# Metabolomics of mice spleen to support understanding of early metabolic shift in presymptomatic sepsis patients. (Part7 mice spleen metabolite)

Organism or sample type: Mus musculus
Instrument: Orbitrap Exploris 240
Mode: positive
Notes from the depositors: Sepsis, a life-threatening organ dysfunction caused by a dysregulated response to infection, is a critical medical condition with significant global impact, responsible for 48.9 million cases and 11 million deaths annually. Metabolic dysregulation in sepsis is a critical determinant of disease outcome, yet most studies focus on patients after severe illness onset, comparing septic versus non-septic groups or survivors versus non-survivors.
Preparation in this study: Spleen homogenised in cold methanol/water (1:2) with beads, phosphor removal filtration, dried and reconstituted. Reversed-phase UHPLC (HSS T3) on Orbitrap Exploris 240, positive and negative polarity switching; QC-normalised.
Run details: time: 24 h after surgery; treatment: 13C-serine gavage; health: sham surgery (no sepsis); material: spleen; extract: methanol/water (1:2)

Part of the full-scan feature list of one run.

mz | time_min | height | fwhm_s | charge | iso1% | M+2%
261.242 | 10.26 | 5.6e5 | 5 | 1 | 18 | -
320.316 | 10.26 | 2.2e5 | 5 | - | - | -
303.289 | 10.27 | 1.5e5 | 5 | - | - | -
363.172 | 10.28 | 7.8e5 | 4 | 1 | 28 | -
385.154 | 10.28 | 3.9e5 | 5 | 1 | 23 | -
527.403 | 10.28 | 2.0e5 | 18 | - | - | -
305.269 | 10.28 | 1.7e5 | 4 | - | - | -
394.214 | 10.28 | 1.5e5 | 5 | - | - | -
194.115 | 10.29 | 4.5e5 | 7 | - | - | -
283.263 | 10.29 | 3.6e5 | 107 | - | - | -
325.235 | 10.30 | 1.4e5 | 5 | - | - | -
544.340 | 10.35 | 3.1e5 | 5 | 1 | 30 | -
520.339 | 10.39 | 2.8e5 | 5 | - | - | -
686.439 | 10.40 | 1.9e5 | 183 | - | - | -
471.236 | 10.46 | 5.0e5 | 5 | 1 | 24 | -
364.342 | 10.46 | 4.9e5 | 5 | 1 | 21 | -
449.254 | 10.46 | 2.9e5 | 5 | - | - | -
347.316 | 10.46 | 1.4e5 | 5 | - | - | -
444.299 | 10.47 | 3.5e5 | 5 | - | - | -
371.101 | 10.47 | 3.1e5 | 5 | 1 | 34 | -
487.211 | 10.47 | 1.7e5 | 5 | - | - | -
228.232 | 10.51 | 4.6e5 | 7 | - | - | -
314.268 | 10.53 | 1.7e5 | 4 | - | - | -
689.525 | 10.53 | 1.3e5 | 5 | - | - | -
505.390 | 10.54 | 1.5e5 | 18 | - | - | -
644.494 | 10.55 | 4.0e5 | 10 | - | - | -
279.232 | 10.56 | 1.7e5 | 16 | - | - | -
600.468 | 10.58 | 4.7e5 | 10 | 1 | 37 | -
488.325 | 10.60 | 8.5e5 | 5 | 1 | 24 | -
408.368 | 10.60 | 6.3e5 | 5 | 1 | 26 | -
556.442 | 10.60 | 5.6e5 | 7 | 1 | 32 | -
379.238 | 10.60 | 4.4e5 | 5 | 1 | 32 | -
515.263 | 10.60 | 3.7e5 | 4 | - | - | -
250.086 | 10.60 | 3.1e5 | 4 | - | - | -
493.281 | 10.60 | 2.7e5 | 4 | - | - | -
384.193 | 10.60 | 1.4e5 | 3 | - | - | -
362.212 | 10.61 | 2.0e5 | 5 | - | - | -
513.418 | 10.61 | 1.8e5 | 18 | - | - | -
496.340 | 10.61 | 1.6e5 | 3 | - | - | -
325.235 | 10.64 | 1.5e6 | 5 | 1 | 17 | -
172.133 | 10.64 | 8.9e5 | 7 | 1 | 11 | -
194.115 | 10.64 | 6.5e5 | 6 | - | - | -
303.253 | 10.64 | 6.5e5 | 5 | 1 | 20 | -
285.242 | 10.64 | 6.3e5 | 5 | 1 | 17 | -
188.128 | 10.64 | 2.5e5 | 7 | - | - | -
173.117 | 10.64 | 2.3e5 | 9 | - | - | -
468.390 | 10.65 | 5.0e5 | 5 | - | - | -
341.209 | 10.65 | 1.4e5 | 4 | - | - | -
727.451 | 10.70 | 2.4e5 | 5 | 2 | 68 | -
732.547 | 10.70 | 2.0e5 | 6 | 1 | 46 | -
452.395 | 10.72 | 7.9e5 | 5 | 1 | 28 | -
532.351 | 10.72 | 7.5e5 | 5 | 1 | 28 | -
261.221 | 10.72 | 2.2e5 | 5 | - | - | -
688.521 | 10.73 | 3.0e5 | 6 | 1 | 49 | -
401.337 | 10.73 | 1.7e5 | 5 | - | - | -
705.437 | 10.74 | 3.2e5 | 6 | 2 | 70 | -
683.424 | 10.76 | 3.6e5 | 6 | 2 | 87 | -
645.498 | 10.76 | 1.6e5 | 17 | - | - | -
834.601 | 10.77 | 1.6e5 | 128 | - | - | -
661.411 | 10.80 | 4.7e5 | 7 | 2 | 88 | -
639.398 | 10.82 | 6.1e5 | 6 | 2 | 85 | -
617.385 | 10.84 | 8.5e5 | 6 | 2 | 67 | -
496.421 | 10.84 | 7.4e5 | 5 | 1 | 37 | -
512.416 | 10.84 | 6.4e5 | 6 | - | - | -
576.378 | 10.84 | 3.1e5 | 5 | 1 | 33 | -
469.393 | 10.85 | 1.5e5 | 5 | - | - | -
716.516 | 10.85 | 1.3e5 | 7 | - | - | -
485.356 | 10.86 | 1.4e5 | 5 | - | - | -
595.372 | 10.87 | 9.1e5 | 6 | 2 | 69 | -
368.425 | 10.87 | 3.6e5 | 70 | - | - | -
424.363 | 10.87 | 3.5e5 | 7 | - | - | -
336.326 | 10.87 | 3.4e5 | 11 | - | - | -
281.247 | 10.88 | 1.5e5 | 203 | - | - | -
573.358 | 10.91 | 9.1e5 | 6 | 2 | 72 | -
441.330 | 10.91 | 1.6e5 | 5 | 2 | 50 | -
380.337 | 10.91 | 1.6e5 | 20 | - | - | -
463.342 | 10.91 | 1.5e5 | 5 | 2 | 58 | -
628.463 | 10.93 | 1.8e5 | 7 | - | - | -
551.345 | 10.95 | 9.9e5 | 6 | 2 | 66 | -
540.447 | 10.95 | 4.1e5 | 5 | 1 | 29 | -
620.404 | 10.95 | 2.3e5 | 5 | 1 | 34 | -
399.358 | 10.96 | 4.7e5 | 5 | 1 | 28 | -
776.574 | 10.97 | 2.2e5 | 5 | - | - | -
584.437 | 10.97 | 2.1e5 | 6 | - | - | -
468.289 | 10.97 | 1.4e5 | 5 | - | - | -
529.332 | 10.98 | 1.0e6 | 5 | 2 | 53 | -
732.547 | 10.99 | 3.1e5 | 5 | 1 | 44 | -
289.274 | 10.99 | 2.0e5 | 42 | - | - | -
507.319 | 11.03 | 6.0e5 | 6 | 2 | 69 | -
255.232 | 11.03 | 4.2e5 | 7 | - | - | -
237.221 | 11.03 | 1.9e5 | 6 | - | - | -
253.214 | 11.04 | 6.8e5 | 5 | 1 | 16 | -
688.521 | 11.04 | 4.7e5 | 5 | 1 | 36 | -
584.473 | 11.04 | 2.0e5 | 6 | - | - | -
664.427 | 11.04 | 1.4e5 | 5 | - | - | -
952.578 | 11.05 | 1.9e5 | 6 | 1 | 66 | -
644.494 | 11.06 | 5.7e5 | 5 | 1 | 36 | -
485.306 | 11.06 | 3.3e5 | 7 | 1 | 22 | -
678.338 | 11.07 | 4.7e5 | 105 | 1 | 19 | -
908.552 | 11.08 | 3.0e5 | 7 | 1 | 60 | -
708.457 | 11.08 | 1.6e5 | 4 | - | - | -
698.264 | 11.09 | 9.2e5 | 117 | - | - | -
600.468 | 11.09 | 7.9e5 | 5 | 1 | 34 | -
463.293 | 11.09 | 1.5e5 | 5 | 2 | 64 | -
413.266 | 11.10 | 1.0e6 | 12 | 1 | 28 | -
429.240 | 11.10 | 2.0e5 | 12 | - | - | -
496.340 | 11.10 | 1.5e5 | 5 | - | - | -
556.442 | 11.11 | 9.5e5 | 5 | 1 | 32 | -
672.490 | 11.11 | 1.6e5 | 7 | - | - | -
864.525 | 11.14 | 3.8e5 | 6 | 1 | 64 | -
71.086 | 11.14 | 2.5e5 | 19 | - | - | -
358.368 | 11.14 | 1.9e5 | 5 | - | - | -
512.416 | 11.15 | 1.1e6 | 5 | 1 | 32 | 7
312.362 | 11.16 | 1.9e5 | 10 | - | - | -
820.500 | 11.17 | 4.5e5 | 5 | 1 | 55 | 20
468.390 | 11.18 | 1.2e6 | 5 | 1 | 26 | -
654.332 | 11.19 | 1.7e6 | 5 | 1 | 38 | 8
292.285 | 11.19 | 3.7e5 | 5 | - | - | -
637.305 | 11.19 | 2.6e5 | 5 | 1 | 36 | -
297.240 | 11.19 | 2.2e5 | 5 | - | - | -
512.316 | 11.19 | 1.4e5 | 4 | - | - | -
513.321 | 11.19 | 1.3e5 | 10 | - | - | -
424.363 | 11.20 | 1.2e6 | 5 | 1 | 29 | -
659.287 | 11.20 | 3.1e5 | 5 | - | - | -
380.337 | 11.21 | 9.5e5 | 5 | 1 | 20 | -
363.311 | 11.21 | 5.9e5 | 5 | 1 | 18 | -
319.284 | 11.22 | 9.7e5 | 5 | 1 | 20 | -
336.311 | 11.22 | 7.8e5 | 5 | 1 | 16 | -
776.473 | 11.22 | 4.6e5 | 5 | 1 | 52 | -
540.410 | 11.23 | 2.2e5 | 5 | - | - | -
660.308 | 11.27 | 8.6e5 | 115 | - | - | -
732.447 | 11.27 | 3.5e5 | 7 | 1 | 46 | -
699.267 | 11.27 | 3.1e5 | 103 | - | - | -
683.294 | 11.28 | 6.5e5 | 112 | - | - | -
269.247 | 11.29 | 3.5e5 | 6 | 1 | 23 | -
496.384 | 11.29 | 2.0e5 | 5 | - | - | -
309.240 | 11.29 | 1.3e5 | 7 | - | - | -
556.342 | 11.29 | 1.3e5 | 6 | - | - | -
688.420 | 11.30 | 3.2e5 | 5 | 1 | 43 | -
701.408 | 11.30 | 1.5e5 | 155 | - | - | -
280.263 | 11.32 | 2.2e5 | 5 | - | - | -
601.373 | 11.32 | 1.4e5 | 9 | - | - | -
644.395 | 11.33 | 2.3e5 | 6 | 1 | 54 | -
600.368 | 11.33 | 1.8e5 | 5 | - | - | -
426.324 | 11.33 | 1.6e5 | 9 | - | - | -
349.237 | 11.35 | 1.5e5 | 5 | - | - | -
790.589 | 11.38 | 1.5e5 | 9 | - | - | -
747.567 | 11.39 | 1.3e5 | 7 | - | - | -
746.562 | 11.42 | 2.8e5 | 7 | - | - | -
661.312 | 11.42 | 2.7e5 | 98 | - | - | -
702.536 | 11.44 | 4.2e5 | 8 | 1 | 40 | -
658.510 | 11.48 | 6.4e5 | 8 | 1 | 34 | -
513.415 | 11.49 | 1.8e5 | 20 | 1 | 32 | -
691.350 | 11.49 | 1.4e5 | 83 | - | - | -
614.484 | 11.50 | 7.4e5 | 8 | 1 | 39 | -
553.407 | 11.52 | 4.8e5 | 25 | 1 | 36 | -
548.452 | 11.53 | 2.3e5 | 23 | - | - | -
570.458 | 11.54 | 8.1e5 | 8 | 1 | 34 | 7
526.431 | 11.56 | 8.5e5 | 8 | 1 | 33 | -
482.405 | 11.62 | 7.8e5 | 9 | 1 | 30 | -
438.379 | 11.64 | 6.0e5 | 9 | - | - | -
371.363 | 11.64 | 2.7e5 | 6 | - | - | -
255.232 | 11.65 | 4.2e5 | 7 | 1 | 21 | -
237.221 | 11.65 | 1.5e5 | 7 | - | - | -
272.258 | 11.66 | 2.3e5 | 6 | - | - | -
315.253 | 11.68 | 4.8e5 | 5 | 1 | 19 | -
340.358 | 11.68 | 2.1e5 | 25 | - | - | -
746.563 | 11.70 | 2.5e5 | 8 | - | - | -
377.326 | 11.70 | 1.3e5 | 13 | - | - | -
371.316 | 11.71 | 1.2e6 | 12 | - | - | -
270.315 | 11.74 | 1.7e5 | 5 | - | - | -
703.540 | 11.74 | 1.4e5 | 7 | - | - | -
554.176 | 11.75 | 5.9e5 | 6 | 1 | 51 | 37
371.101 | 11.75 | 3.8e5 | 5 | 1 | 32 | -
372.319 | 11.75 | 3.1e5 | 13 | - | - | -
393.298 | 11.77 | 2.6e5 | 12 | 1 | 35 | -
427.378 | 11.77 | 2.4e5 | 36 | - | - | -
658.510 | 11.79 | 5.0e5 | 8 | 1 | 41 | -
614.484 | 11.82 | 7.2e5 | 7 | 1 | 34 | -
430.389 | 11.84 | 7.2e5 | 6 | 1 | 31 | -
369.384 | 11.84 | 2.2e5 | 9 | - | - | -
570.458 | 11.86 | 7.6e5 | 8 | 1 | 33 | -
526.431 | 11.89 | 8.2e5 | 7 | - | - | -
440.410 | 11.91 | 1.0e6 | 5 | 1 | 26 | -
377.229 | 11.91 | 2.2e5 | 6 | - | - | -
686.505 | 11.91 | 2.0e5 | 9 | - | - | -
348.275 | 11.91 | 1.4e5 | 6 | - | - | -
482.405 | 11.93 | 6.9e5 | 9 | 1 | 33 | -
270.279 | 11.93 | 1.5e5 | 8 | - | - | -
438.379 | 11.98 | 5.7e5 | 9 | - | - | -
642.479 | 11.98 | 2.2e5 | 9 | 1 | 38 | -
300.290 | 11.99 | 3.5e5 | 6 | 1 | 23 | -
388.394 | 11.99 | 2.8e5 | 6 | - | - | -
394.353 | 12.00 | 2.5e5 | 17 | - | - | -
598.453 | 12.01 | 2.9e5 | 9 | 1 | 39 | -
533.280 | 12.01 | 1.9e5 | 5 | 1 | 32 | -
554.429 | 12.08 | 2.9e5 | 9 | 1 | 33 | -
702.536 | 12.14 | 1.7e5 | 6 | - | - | -
510.400 | 12.16 | 2.6e5 | 10 | 1 | 33 | -
278.245 | 12.19 | 7.7e5 | 6 | 1 | 21 | -
